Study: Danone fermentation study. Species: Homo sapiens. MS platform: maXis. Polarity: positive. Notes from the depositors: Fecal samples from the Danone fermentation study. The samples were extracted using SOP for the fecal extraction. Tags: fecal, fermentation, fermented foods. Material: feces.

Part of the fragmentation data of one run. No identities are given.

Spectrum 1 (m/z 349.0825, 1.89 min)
MZ;Height %
87.0443;4
125.0606;15
153.0552;25
154.0638;19
155.0564;5
169.0210;5
170.0543;6
185.0232;4
185.0812;100
186.0829;26
213.0701;4
227.0960;4
247.0981;7
268.9045;6
269.0721;5
278.1502;5
291.0823;7
302.0274;5
317.0713;5
347.1064;7
347.1570;4
349.0873;41

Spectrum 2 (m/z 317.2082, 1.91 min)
MZ;Height %
105.0317;8
149.0301;4
149.0594;100
150.0636;20
195.1480;4
213.1627;7
317.2085;13

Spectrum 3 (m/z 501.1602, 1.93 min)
MZ;Height %
106.0388;7
170.0764;6
183.0926;6
204.0850;6
214.0641;6
229.0197;7
237.0783;6
239.1270;6
243.1646;6
251.1124;8
260.7508;10
267.2429;6
276.1153;8
277.1156;10
313.1735;9
319.1491;7
350.1262;9
393.9944;6
442.0502;7
455.1344;8
498.1551;8
501.1571;100

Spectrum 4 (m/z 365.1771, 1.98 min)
MZ;Height %
86.0942;8
119.0848;8
120.0865;9
137.0639;11
145.0980;9
176.0491;9
177.0527;11
192.0900;10
193.1324;7
205.0916;10
214.0700;7
219.0352;7
228.8060;8
247.0064;9
283.0847;11
286.1069;9
294.1037;8
345.1482;7
347.1324;8
347.1703;23
363.1661;9
365.1786;100

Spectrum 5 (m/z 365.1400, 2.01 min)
MZ;Height %
137.0309;2
137.0914;1
151.0857;2
167.0716;6
168.0727;2
178.9910;2
204.1195;2
219.0650;2
219.1023;2
223.0849;2
251.0661;1
259.0834;2
262.0980;2
265.0808;2
278.9868;2
297.3474;2
301.0919;2
347.1682;10
349.2333;2
363.1573;2
363.1979;2
365.1359;100

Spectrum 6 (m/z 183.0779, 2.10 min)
MZ;Height %
97.9710;1
99.0850;1
107.0743;1
117.9833;1
121.0995;1
126.0455;4
127.0718;1
131.9726;1
139.0516;5
140.0802;1
141.9581;2
142.9628;1
143.0028;1
145.0173;2
148.0563;3
152.0602;1
159.9712;4
161.0643;16
163.0257;4
167.0672;1
181.0363;1
183.0789;100

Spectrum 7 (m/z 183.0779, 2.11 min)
MZ;Height %
89.0590;1
95.0131;1
105.0357;1
115.9665;1
122.0457;1
125.1006;1
126.0450;3
137.0949;1
138.0350;1
139.0533;6
141.9594;2
145.0188;2
148.0568;4
151.0261;1
159.9693;2
161.0636;15
163.0283;4
165.0508;1
165.0929;1
173.0740;1
181.0384;3
183.0785;100

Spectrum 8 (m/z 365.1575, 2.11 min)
MZ;Height %
305.1573;12
363.1633;97
365.1540;100

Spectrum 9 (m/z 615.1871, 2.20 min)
MZ;Height %
301.0737;13
302.0730;5
337.1039;100
338.1098;23
613.2182;3

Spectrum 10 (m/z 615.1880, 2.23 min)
MZ;Height %
143.0659;2
279.0952;4
285.0729;2
301.0715;16
337.1033;100
338.1078;17
339.1347;3
360.2094;2
612.1794;3
613.2770;2

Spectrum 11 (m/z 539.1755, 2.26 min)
MZ;Height %
165.0917;5
185.1168;7
204.0273;7
217.1079;5
265.0888;6
280.1164;6
293.1452;9
301.0748;8
302.9106;6
337.1056;26
350.0978;7
357.1316;6
364.6708;7
419.2230;18
452.1482;6
459.2107;8
500.2205;6
507.4882;8
509.9959;6
536.1675;6
537.2065;7
539.1709;100

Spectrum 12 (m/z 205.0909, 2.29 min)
MZ;Height %
126.0432;1
139.0513;3
145.0178;2
148.0554;1
161.0111;1
161.0650;13
163.0274;2
181.0363;1
183.0777;15
184.0816;1
189.0440;3
205.0909;100
